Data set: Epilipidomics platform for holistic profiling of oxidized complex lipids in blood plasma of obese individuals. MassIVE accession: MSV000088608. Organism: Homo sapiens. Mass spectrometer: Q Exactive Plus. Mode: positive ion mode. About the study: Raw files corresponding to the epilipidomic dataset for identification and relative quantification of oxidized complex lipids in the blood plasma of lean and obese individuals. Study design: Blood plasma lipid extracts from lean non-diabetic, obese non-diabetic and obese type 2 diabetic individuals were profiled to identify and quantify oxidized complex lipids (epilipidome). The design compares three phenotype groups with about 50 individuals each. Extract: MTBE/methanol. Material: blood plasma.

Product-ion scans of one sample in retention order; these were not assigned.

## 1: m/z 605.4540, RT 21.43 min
peak 57.071 I=999 / peak 69.071 I=673 / peak 71.086 I=398 / peak 81.071 I=501 / peak 95.086 I=567 / peak 97.102 I=408 / peak 109.102 I=362 / peak 219.098 I=322 / peak 287.946 I=331 / peak 304.987 I=340

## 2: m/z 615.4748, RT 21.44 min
peak 57.071 I=999 / peak 69.070 I=401 / peak 71.086 I=485 / peak 76.009 I=292 / peak 81.070 I=435 / peak 85.102 I=398 / peak 89.060 I=554 / peak 90.977 I=386 / peak 95.086 I=968 / peak 429.018 I=354 / peak 433.285 I=393 / peak 484.429 I=323

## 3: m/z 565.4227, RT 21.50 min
peak 57.071 I=34 / peak 61.077 I=21 / peak 281.295 I=148 / peak 282.279 I=999 / peak 299.306 I=31 / peak 309.327 I=157 / peak 310.310 I=916 / peak 327.338 I=27

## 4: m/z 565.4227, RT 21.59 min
peak 57.071 I=41 / peak 61.077 I=25 / peak 71.086 I=25 / peak 95.086 I=29 / peak 113.146 I=26 / peak 281.294 I=158 / peak 282.247 I=34 / peak 282.279 I=999 / peak 299.307 I=33 / peak 309.327 I=95 / peak 310.310 I=846 / peak 392.994 I=25 / peak 397.688 I=27 / peak 469.465 I=27

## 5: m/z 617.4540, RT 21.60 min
peak 84.933 I=65 / peak 86.097 I=999 / peak 86.909 I=169 / peak 87.100 I=128 / peak 89.059 I=60 / peak 282.025 I=61 / peak 399.174 I=57 / peak 566.437 I=69 / peak 572.858 I=68

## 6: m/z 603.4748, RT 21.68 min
peak 55.055 I=737 / peak 63.045 I=450 / peak 67.055 I=902 / peak 69.071 I=999 / peak 81.071 I=845 / peak 95.086 I=809 / peak 263.256 I=555 / peak 465.888 I=570

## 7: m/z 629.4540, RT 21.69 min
peak 70.258 I=48 / peak 71.422 I=139 / peak 71.426 I=999 / peak 91.059 I=56 / peak 97.707 I=236 / peak 121.453 I=58 / peak 144.764 I=62 / peak 186.832 I=58 / peak 244.502 I=53 / peak 583.378 I=63

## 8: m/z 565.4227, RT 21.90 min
peak 57.071 I=421 / peak 67.055 I=295 / peak 71.086 I=383 / peak 81.070 I=317 / peak 93.950 I=271 / peak 109.101 I=329 / peak 282.279 I=985 / peak 305.094 I=324 / peak 310.311 I=999 / peak 318.040 I=305

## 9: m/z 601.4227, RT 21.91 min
peak 89.061 I=999 / peak 95.086 I=743 / peak 143.985 I=485 / peak 449.501 I=585 / peak 505.529 I=539

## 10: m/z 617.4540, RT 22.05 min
peak 55.055 I=417 / peak 67.055 I=448 / peak 69.071 I=597 / peak 81.071 I=485 / peak 83.086 I=999 / peak 86.097 I=587 / peak 95.086 I=422 / peak 127.105 I=379 / peak 313.274 I=417 / peak 339.292 I=430 / peak 369.202 I=467 / peak 385.205 I=365 / peak 445.348 I=401 / peak 477.960 I=413 / peak 509.785 I=441 / peak 601.531 I=418

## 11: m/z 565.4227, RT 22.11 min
peak 57.071 I=502 / peak 81.071 I=427 / peak 90.978 I=303 / peak 95.086 I=430 / peak 179.006 I=292 / peak 282.279 I=999 / peak 310.310 I=799

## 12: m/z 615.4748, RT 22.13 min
peak 78.873 I=497 / peak 84.912 I=999 / peak 89.060 I=787 / peak 456.136 I=505

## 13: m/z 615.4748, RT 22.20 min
peak 59.071 I=370 / peak 62.005 I=382 / peak 84.912 I=999 / peak 89.060 I=723 / peak 98.933 I=422

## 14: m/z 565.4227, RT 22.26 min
peak 57.071 I=942 / peak 69.071 I=510 / peak 71.086 I=999 / peak 81.071 I=519 / peak 85.102 I=477 / peak 95.086 I=595 / peak 97.102 I=406 / peak 107.969 I=314 / peak 186.834 I=393 / peak 282.279 I=571 / peak 297.718 I=433 / peak 307.120 I=394 / peak 310.311 I=883 / peak 491.316 I=397 / peak 507.946 I=367

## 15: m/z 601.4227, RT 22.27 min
peak 79.023 I=646 / peak 81.071 I=789 / peak 89.060 I=999 / peak 94.103 I=554 / peak 203.200 I=612

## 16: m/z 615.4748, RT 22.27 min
peak 84.912 I=609 / peak 89.060 I=999 / peak 263.060 I=476 / peak 344.967 I=477 / peak 435.273 I=420

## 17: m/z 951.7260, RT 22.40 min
peak 81.070 I=763 / peak 109.102 I=999 / peak 199.877 I=514 / peak 217.160 I=668 / peak 267.855 I=582 / peak 403.670 I=685

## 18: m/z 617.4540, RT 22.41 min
peak 57.084 I=407 / peak 86.097 I=999 / peak 87.861 I=316 / peak 165.149 I=360 / peak 373.765 I=352 / peak 554.725 I=426

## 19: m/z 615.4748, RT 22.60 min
peak 72.050 I=442 / peak 89.060 I=999 / peak 102.090 I=411 / peak 143.836 I=410 / peak 278.115 I=454

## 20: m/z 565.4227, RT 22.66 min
peak 57.071 I=629 / peak 60.005 I=392 / peak 65.922 I=395 / peak 71.086 I=787 / peak 95.086 I=999 / peak 112.998 I=392 / peak 281.300 I=414 / peak 282.279 I=839 / peak 282.340 I=394 / peak 321.789 I=415 / peak 437.904 I=460

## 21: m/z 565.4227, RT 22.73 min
peak 57.071 I=552 / peak 71.086 I=999 / peak 83.086 I=363 / peak 95.086 I=539 / peak 116.853 I=426 / peak 133.101 I=340 / peak 282.280 I=705 / peak 310.311 I=631

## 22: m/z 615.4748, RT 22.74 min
peak 57.957 I=450 / peak 71.086 I=541 / peak 80.953 I=494 / peak 84.912 I=624 / peak 89.060 I=999 / peak 148.913 I=452 / peak 202.002 I=458 / peak 261.022 I=517 / peak 276.054 I=446 / peak 401.116 I=490

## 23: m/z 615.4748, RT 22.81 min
peak 63.084 I=274 / peak 69.071 I=295 / peak 71.086 I=258 / peak 89.060 I=999 / peak 90.989 I=270 / peak 95.086 I=282 / peak 132.031 I=240 / peak 137.023 I=237 / peak 142.068 I=273 / peak 161.143 I=266 / peak 506.812 I=302

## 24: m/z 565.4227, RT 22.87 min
peak 57.071 I=492 / peak 69.071 I=570 / peak 81.071 I=972 / peak 95.086 I=891 / peak 109.101 I=534 / peak 155.103 I=446 / peak 282.279 I=637 / peak 310.310 I=999 / peak 322.781 I=459

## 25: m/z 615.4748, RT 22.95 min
peak 54.071 I=295 / peak 57.071 I=624 / peak 70.898 I=322 / peak 85.873 I=376 / peak 89.060 I=999 / peak 168.822 I=340 / peak 240.927 I=332 / peak 335.153 I=430 / peak 372.142 I=386

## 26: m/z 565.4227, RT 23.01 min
peak 56.000 I=391 / peak 57.071 I=809 / peak 71.086 I=714 / peak 81.070 I=482 / peak 85.886 I=508 / peak 95.086 I=999 / peak 109.102 I=545 / peak 310.310 I=813 / peak 343.358 I=463

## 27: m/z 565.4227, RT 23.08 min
peak 71.086 I=412 / peak 81.071 I=640 / peak 95.086 I=523 / peak 282.279 I=999 / peak 310.309 I=660

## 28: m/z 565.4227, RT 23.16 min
peak 52.945 I=430 / peak 57.071 I=974 / peak 69.070 I=619 / peak 71.086 I=776 / peak 81.071 I=500 / peak 95.086 I=999 / peak 111.152 I=535 / peak 164.797 I=411 / peak 310.310 I=994 / peak 341.175 I=604 / peak 345.991 I=503

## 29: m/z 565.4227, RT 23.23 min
peak 57.071 I=694 / peak 71.086 I=403 / peak 81.071 I=477 / peak 95.086 I=516 / peak 98.049 I=340 / peak 268.217 I=385 / peak 282.279 I=999 / peak 319.096 I=368

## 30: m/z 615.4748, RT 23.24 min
peak 53.030 I=440 / peak 67.979 I=410 / peak 73.067 I=420 / peak 89.060 I=999 / peak 167.999 I=390 / peak 258.839 I=441 / peak 534.985 I=464

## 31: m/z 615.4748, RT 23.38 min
peak 81.070 I=819 / peak 89.060 I=999 / peak 95.086 I=675 / peak 101.902 I=478 / peak 139.006 I=518 / peak 159.075 I=503 / peak 342.239 I=533 / peak 530.597 I=538

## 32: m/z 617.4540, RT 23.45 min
peak 86.097 I=999 / peak 95.086 I=558 / peak 109.101 I=476 / peak 350.124 I=501

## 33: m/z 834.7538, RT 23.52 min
peak 67.055 I=390 / peak 69.071 I=413 / peak 71.086 I=579 / peak 81.071 I=663 / peak 83.086 I=503 / peak 91.058 I=999 / peak 95.086 I=787 / peak 107.085 I=468 / peak 167.054 I=494 / peak 184.074 I=548 / peak 392.381 I=381 / peak 415.310 I=407

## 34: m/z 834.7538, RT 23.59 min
peak 67.055 I=407 / peak 81.071 I=669 / peak 91.058 I=999 / peak 167.055 I=406 / peak 172.883 I=398 / peak 182.118 I=378 / peak 184.073 I=790 / peak 356.389 I=398 / peak 511.563 I=434

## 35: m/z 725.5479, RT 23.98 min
peak 60.057 I=999 / peak 60.082 I=106 / peak 77.970 I=68 / peak 81.071 I=74 / peak 95.086 I=66 / peak 122.836 I=46 / peak 151.017 I=44 / peak 161.132 I=52 / peak 169.832 I=46 / peak 174.939 I=50 / peak 227.999 I=111

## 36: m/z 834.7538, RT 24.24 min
peak 59.963 I=323 / peak 66.973 I=302 / peak 71.087 I=355 / peak 86.097 I=361 / peak 91.058 I=653 / peak 98.045 I=299 / peak 142.161 I=276 / peak 184.073 I=999 / peak 190.055 I=305

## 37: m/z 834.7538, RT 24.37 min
peak 91.058 I=218 / peak 92.868 I=169 / peak 96.942 I=145 / peak 156.173 I=153 / peak 184.073 I=999 / peak 407.071 I=167 / peak 676.892 I=188

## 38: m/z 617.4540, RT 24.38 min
peak 52.012 I=48 / peak 58.733 I=53 / peak 63.412 I=53 / peak 67.781 I=58 / peak 71.406 I=999 / peak 75.390 I=47 / peak 76.962 I=51 / peak 97.708 I=152 / peak 141.515 I=51 / peak 156.882 I=53 / peak 301.651 I=70

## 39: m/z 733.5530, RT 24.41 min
peak 55.019 I=55 / peak 57.071 I=192 / peak 71.086 I=150 / peak 73.029 I=86 / peak 74.991 I=69 / peak 85.102 I=94 / peak 102.985 I=483 / peak 120.996 I=999 / peak 121.999 I=50 / peak 193.017 I=65 / peak 216.813 I=30 / peak 228.018 I=57 / peak 352.898 I=41

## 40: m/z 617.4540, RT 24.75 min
peak 73.029 I=999 / peak 173.038 I=746 / peak 233.838 I=867 / peak 297.004 I=928 / peak 423.221 I=895

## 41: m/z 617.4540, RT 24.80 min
peak 86.097 I=999 / peak 98.880 I=460 / peak 109.102 I=547 / peak 170.221 I=522 / peak 326.991 I=558 / peak 524.187 I=503 / peak 610.134 I=518

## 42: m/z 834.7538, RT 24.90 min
peak 91.058 I=999 / peak 184.073 I=952 / peak 265.899 I=454 / peak 660.414 I=418
